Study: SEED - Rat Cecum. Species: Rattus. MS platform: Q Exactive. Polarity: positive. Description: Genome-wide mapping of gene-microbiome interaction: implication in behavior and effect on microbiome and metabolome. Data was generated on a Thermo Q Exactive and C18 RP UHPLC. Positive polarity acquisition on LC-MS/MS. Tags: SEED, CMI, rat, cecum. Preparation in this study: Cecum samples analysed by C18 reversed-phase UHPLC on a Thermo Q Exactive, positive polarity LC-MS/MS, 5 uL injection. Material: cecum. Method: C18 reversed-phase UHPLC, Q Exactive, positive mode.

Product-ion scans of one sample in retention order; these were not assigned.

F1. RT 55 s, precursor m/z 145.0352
BEGIN PEAKS
84.960 699
97.008 756
118.065 3323
121.966 464
122.019 10000
END PEAKS

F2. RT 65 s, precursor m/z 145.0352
BEGIN PEAKS
56.965 263
84.960 884
97.008 759
98.060 302
104.009 334
118.065 661
121.966 491
122.019 10000
END PEAKS

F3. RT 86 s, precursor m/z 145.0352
BEGIN PEAKS
84.960 955
97.008 1086
104.009 364
121.966 596
122.019 10000
END PEAKS

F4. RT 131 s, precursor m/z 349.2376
BEGIN PEAKS
59.994 410
70.066 746
165.853 533
195.118 638
283.206 552
285.222 680
295.205 697
301.217 1225
331.229 728
349.237 10000
END PEAKS

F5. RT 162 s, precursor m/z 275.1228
BEGIN PEAKS
62.982 657
83.057 289
141.127 299
174.111 375
258.206 1185
275.122 10000
END PEAKS

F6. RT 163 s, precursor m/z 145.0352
BEGIN PEAKS
84.960 462
86.096 635
97.008 759
104.008 309
121.966 982
122.019 10000
END PEAKS

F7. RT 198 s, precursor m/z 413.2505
BEGIN PEAKS
64.961 273
110.071 354
156.077 1238
190.188 295
201.074 380
235.166 314
363.390 331
373.234 3696
413.250 10000
END PEAKS

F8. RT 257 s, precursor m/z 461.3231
BEGIN PEAKS
62.018 189
389.251 2333
435.292 262
461.325 10000
END PEAKS

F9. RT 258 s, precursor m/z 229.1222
BEGIN PEAKS
64.955 480
70.065 1002
114.929 532
120.994 544
154.194 618
169.195 560
193.921 550
201.128 740
229.122 10000
END PEAKS

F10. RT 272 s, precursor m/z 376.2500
BEGIN PEAKS
121.101 1171
147.118 1032
356.175 1053
376.255 10000
END PEAKS

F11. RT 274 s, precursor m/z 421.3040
BEGIN PEAKS
55.026 315
88.110 286
266.874 374
315.167 1142
387.348 380
421.302 10000
END PEAKS

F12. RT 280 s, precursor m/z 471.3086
BEGIN PEAKS
53.007 422
55.029 422
156.172 673
162.953 520
294.784 621
431.277 1298
463.388 558
471.308 10000
END PEAKS

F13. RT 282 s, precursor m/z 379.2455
BEGIN PEAKS
270.167 562
355.156 609
379.245 10000
END PEAKS

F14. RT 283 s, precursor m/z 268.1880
BEGIN PEAKS
65.892 501
80.948 690
197.964 494
224.124 2651
250.178 8936
268.188 10000
END PEAKS

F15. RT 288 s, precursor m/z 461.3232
BEGIN PEAKS
75.027 2771
90.986 345
92.053 426
107.086 403
206.086 345
209.133 391
346.842 347
372.651 336
444.293 724
461.325 10000
END PEAKS

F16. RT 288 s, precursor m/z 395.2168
BEGIN PEAKS
51.008 115
54.063 111
62.982 3115
321.828 195
339.161 190
395.216 10000
END PEAKS

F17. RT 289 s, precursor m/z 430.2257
BEGIN PEAKS
112.016 220
265.707 237
346.711 290
388.427 243
389.199 1429
407.211 6553
408.214 1163
425.221 10000
426.222 1385
END PEAKS

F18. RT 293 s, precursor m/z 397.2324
BEGIN PEAKS
62.982 3413
81.867 139
97.925 143
101.903 137
111.061 155
260.275 151
341.060 179
397.232 10000
END PEAKS

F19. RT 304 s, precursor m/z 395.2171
BEGIN PEAKS
54.036 156
62.982 4104
143.086 197
395.217 10000
END PEAKS

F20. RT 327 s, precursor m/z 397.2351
BEGIN PEAKS
54.759 419
56.140 392
62.807 443
87.361 517
109.102 503
127.491 555
154.583 488
182.570 497
317.447 490
397.234 10000
END PEAKS

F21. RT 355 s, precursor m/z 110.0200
BEGIN PEAKS
67.055 770
72.937 457
77.999 579
81.070 360
87.004 10000
96.009 1060
END PEAKS

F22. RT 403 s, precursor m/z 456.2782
BEGIN PEAKS
51.937 545
77.037 698
80.948 7427
344.768 731
369.390 791
415.252 3044
433.263 10000
434.265 778
451.274 4341
END PEAKS

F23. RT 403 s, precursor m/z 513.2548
BEGIN PEAKS
175.924 634
198.974 10000
421.211 3494
422.211 1038
END PEAKS

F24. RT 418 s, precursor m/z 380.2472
BEGIN PEAKS
58.960 512
70.076 504
205.028 737
271.248 526
321.210 4819
338.186 659
339.221 10000
340.223 2078
353.271 637
357.231 4978
END PEAKS

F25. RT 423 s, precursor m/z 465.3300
BEGIN PEAKS
118.069 534
199.971 513
258.090 547
263.292 504
266.107 540
294.315 2695
312.326 1133
430.354 536
465.334 10000
END PEAKS

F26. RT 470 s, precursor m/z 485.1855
BEGIN PEAKS
63.057 553
90.977 1256
114.948 588
196.153 566
266.057 613
296.691 784
314.831 726
349.210 10000
END PEAKS

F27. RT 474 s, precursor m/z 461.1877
BEGIN PEAKS
80.948 557
90.977 1893
102.999 352
165.091 1499
166.094 391
209.763 403
219.823 341
317.319 391
325.211 10000
326.216 741
END PEAKS

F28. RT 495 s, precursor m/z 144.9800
BEGIN PEAKS
62.929 1907
103.956 1204
121.966 10000
144.982 348
END PEAKS

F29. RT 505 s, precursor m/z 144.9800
BEGIN PEAKS
62.929 2058
103.956 1281
121.966 10000
144.982 347
END PEAKS

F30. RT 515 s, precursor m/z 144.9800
BEGIN PEAKS
62.929 1873
103.956 1249
121.966 10000
144.982 356
END PEAKS

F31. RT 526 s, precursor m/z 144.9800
BEGIN PEAKS
62.929 1914
103.956 1310
121.966 10000
144.982 311
END PEAKS

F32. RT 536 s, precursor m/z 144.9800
BEGIN PEAKS
62.929 1940
103.956 1278
121.966 10000
144.982 345
END PEAKS

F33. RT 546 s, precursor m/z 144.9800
BEGIN PEAKS
62.929 2059
103.956 1235
121.966 10000
144.982 341
END PEAKS

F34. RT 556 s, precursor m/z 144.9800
BEGIN PEAKS
62.929 2056
103.956 1149
121.966 10000
144.982 334
END PEAKS

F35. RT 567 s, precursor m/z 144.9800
BEGIN PEAKS
62.929 1744
103.956 1053
121.966 10000
144.982 381
END PEAKS

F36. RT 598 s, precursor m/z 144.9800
BEGIN PEAKS
62.929 1750
103.956 1355
121.966 10000
144.982 330
END PEAKS

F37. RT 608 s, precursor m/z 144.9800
BEGIN PEAKS
62.929 2004
103.955 1151
121.966 10000
144.982 386
END PEAKS

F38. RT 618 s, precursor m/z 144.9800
BEGIN PEAKS
62.929 1879
103.955 1248
121.966 10000
144.982 361
END PEAKS

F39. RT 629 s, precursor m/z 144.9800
BEGIN PEAKS
62.929 2048
103.956 1215
121.966 10000
144.982 338
END PEAKS

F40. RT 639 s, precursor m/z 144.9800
BEGIN PEAKS
62.929 1984
103.955 1224
121.966 10000
144.982 374
END PEAKS

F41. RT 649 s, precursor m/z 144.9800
BEGIN PEAKS
62.929 2025
103.955 1104
121.966 10000
144.982 315
END PEAKS

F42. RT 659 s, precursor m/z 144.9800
BEGIN PEAKS
62.929 1926
103.955 1138
121.966 10000
144.982 293
END PEAKS

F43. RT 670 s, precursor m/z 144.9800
BEGIN PEAKS
62.929 1973
103.955 1221
121.966 10000
144.982 382
END PEAKS

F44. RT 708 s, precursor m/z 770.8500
BEGIN PEAKS
90.977 5620
158.964 6709
226.952 10000
362.927 1534
430.917 222
END PEAKS

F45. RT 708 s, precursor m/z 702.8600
BEGIN PEAKS
90.977 5669
158.964 5781
226.952 10000
294.940 488
362.926 823
END PEAKS

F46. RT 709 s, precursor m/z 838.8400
BEGIN PEAKS
90.977 4270
100.952 205
155.917 286
158.964 4619
226.952 10000
362.926 1927
430.918 317
436.473 248
724.998 262
829.712 261
END PEAKS
